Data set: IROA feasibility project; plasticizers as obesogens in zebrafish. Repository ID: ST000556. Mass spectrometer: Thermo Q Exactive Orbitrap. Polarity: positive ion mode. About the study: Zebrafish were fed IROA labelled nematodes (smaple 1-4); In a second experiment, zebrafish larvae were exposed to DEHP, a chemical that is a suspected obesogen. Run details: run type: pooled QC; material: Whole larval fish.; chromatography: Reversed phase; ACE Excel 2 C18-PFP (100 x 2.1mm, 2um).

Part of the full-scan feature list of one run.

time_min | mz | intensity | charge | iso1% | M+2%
3.41 | 88.023 | 2.3e6 | 1 | 1 | -
3.56 | 122.054 | 2.7e6 | - | - | -
3.57 | 87.081 | 2.6e7 | 1 | 6 | -
3.57 | 105.091 | 3.2e7 | 1 | 6 | -
3.57 | 127.073 | 1.9e7 | 1 | 5 | -
3.57 | 176.106 | 8.7e6 | 2 | 16 | -
3.57 | 209.174 | 3.9e6 | 1 | 11 | 1
3.58 | 133.070 | 8.3e6 | 1 | 1 | 3
3.58 | 293.126 | 4.4e6 | 1 | 12 | 2
3.58 | 189.043 | 2.9e6 | - | - | -
3.58 | 124.065 | 3.2e6 | - | - | -
3.58 | 205.016 | 1.6e6 | - | - | -
3.59 | 110.546 | 4.4e6 | - | - | -
3.60 | 101.541 | 2.2e6 | - | - | -
3.60 | 113.049 | 1.6e6 | - | - | -
3.72 | 214.107 | 2.2e6 | 1 | 11 | 1
4.02 | 101.060 | 1.7e6 | 1 | 6 | -
4.88 | 100.076 | 2.1e6 | - | - | -
4.92 | 153.066 | 3.4e6 | 1 | 8 | 1
4.92 | 88.023 | 2.3e6 | - | - | -
4.93 | 204.122 | 2.4e7 | 1 | 10 | 1
6.02 | 229.155 | 3.8e6 | 1 | 12 | 1
6.05 | 174.124 | 2.4e6 | 1 | 7 | 1
6.09 | 157.084 | 1.7e6 | 1 | 6 | 1
6.19 | 167.056 | 1.9e6 | 1 | 6 | -
6.26 | 166.086 | 4.0e8 | 1 | 10 | 1
6.26 | 120.081 | 6.6e7 | 1 | 9 | -
6.26 | 172.106 | 3.3e7 | 1 | 3 | -
6.26 | 188.068 | 6.9e6 | 1 | 10 | -
6.26 | 126.101 | 4.0e6 | 1 | 2 | -
6.26 | 131.049 | 2.0e6 | 1 | 10 | -
6.26 | 103.054 | 1.8e6 | 1 | 9 | -
6.26 | 83.061 | 3.4e6 | - | - | -
6.26 | 149.059 | 3.0e6 | 1 | 9 | -
6.26 | 79.018 | 2.5e6 | - | - | -
6.31 | 176.074 | 3.3e6 | 1 | 7 | 4
6.32 | 152.070 | 1.7e6 | 1 | 9 | -
6.38 | 167.056 | 1.5e6 | 1 | 6 | -
6.48 | 157.084 | 3.0e6 | - | - | -
6.50 | 176.074 | 2.7e6 | 1 | 7 | 4
6.51 | 209.092 | 7.8e6 | 1 | 11 | 1
6.56 | 167.056 | 1.5e6 | 1 | 6 | -
6.57 | 98.512 | 1.9e6 | - | - | -
6.62 | 220.118 | 1.5e6 | 1 | 9 | 1
6.65 | 217.104 | 1.8e6 | 1 | 9 | 1
6.73 | 218.138 | 9.9e6 | 1 | 10 | 1
6.81 | 115.075 | 1.6e6 | 1 | 6 | -
6.84 | 159.065 | 4.7e6 | 1 | 8 | 1
6.84 | 141.054 | 4.3e6 | 1 | 7 | 1
6.84 | 181.047 | 4.2e6 | 1 | 8 | 1
6.84 | 176.092 | 3.8e6 | 1 | 8 | 1
6.84 | 113.060 | 2.6e6 | 1 | 5 | -
6.84 | 128.528 | 1.9e6 | 1 | 1 | 2
6.88 | 160.075 | 1.7e6 | 1 | 11 | -
6.88 | 177.102 | 1.6e6 | 1 | 11 | -
6.92 | 185.080 | 2.0e6 | 1 | 10 | 1
6.97 | 185.128 | 5.1e6 | 1 | 10 | 1
6.97 | 207.110 | 2.2e6 | 1 | 9 | 1
7.00 | 160.044 | 2.3e6 | 2 | 12 | -
7.00 | 171.552 | 1.7e6 | 2 | 15 | -
7.00 | 181.072 | 2.9e7 | 1 | 7 | -
7.00 | 83.061 | 1.6e6 | 1 | 6 | -
7.01 | 140.068 | 1.6e6 | 1 | 5 | -
7.06 | 152.071 | 5.5e6 | 1 | 8 | -
7.08 | 114.091 | 4.8e6 | 1 | 8 | -
7.14 | 185.080 | 2.3e6 | 1 | 10 | 1
7.30 | 166.086 | 1.5e6 | 1 | 9 | -
7.34 | 261.143 | 1.6e6 | 1 | 13 | 1
7.38 | 181.072 | 4.4e7 | 1 | 7 | -
7.38 | 83.061 | 2.1e6 | 1 | 5 | -
7.38 | 150.127 | 1.7e6 | 1 | 11 | -
7.40 | 232.154 | 3.3e6 | 1 | 13 | 1
7.45 | 199.096 | 1.8e6 | 1 | 12 | 1
7.45 | 172.133 | 5.6e6 | 1 | 10 | 1
7.47 | 173.081 | 7.3e6 | 1 | 9 | 1
7.47 | 213.073 | 1.8e6 | 1 | 9 | -
7.48 | 232.154 | 2.9e6 | 1 | 13 | 1
7.49 | 209.128 | 1.7e6 | 1 | 11 | 2
7.51 | 187.097 | 1.1e7 | 1 | 10 | 1
7.51 | 205.107 | 6.3e6 | 1 | 10 | 3
7.51 | 169.086 | 6.1e6 | 1 | 10 | -
7.51 | 227.089 | 5.6e6 | 1 | 11 | 2
7.51 | 142.544 | 3.1e6 | 1 | 1 | -
7.51 | 151.075 | 2.9e6 | 1 | 10 | -
7.51 | 151.549 | 2.1e6 | 2 | 14 | -
7.51 | 123.080 | 1.9e6 | 1 | 7 | -
7.51 | 83.061 | 1.8e6 | - | - | -
7.54 | 197.128 | 2.5e6 | 1 | 10 | -
7.56 | 230.138 | 4.0e6 | 1 | 13 | 1
7.56 | 202.107 | 1.1e7 | 1 | 10 | 1
7.56 | 207.062 | 7.0e6 | 1 | 9 | 1
7.56 | 185.080 | 4.0e6 | 1 | 10 | 1
7.56 | 223.036 | 1.8e6 | 1 | 11 | 6
7.59 | 173.081 | 4.5e6 | 1 | 9 | 1
7.59 | 171.099 | 1.6e6 | - | - | -
7.64 | 167.012 | 1.6e6 | - | - | -
7.64 | 230.097 | 1.9e6 | 1 | 20 | -
7.64 | 79.018 | 1.7e6 | - | - | -
7.65 | 208.115 | 1.0e8 | 1 | 17 | -
7.65 | 191.089 | 2.8e7 | 1 | 12 | 1
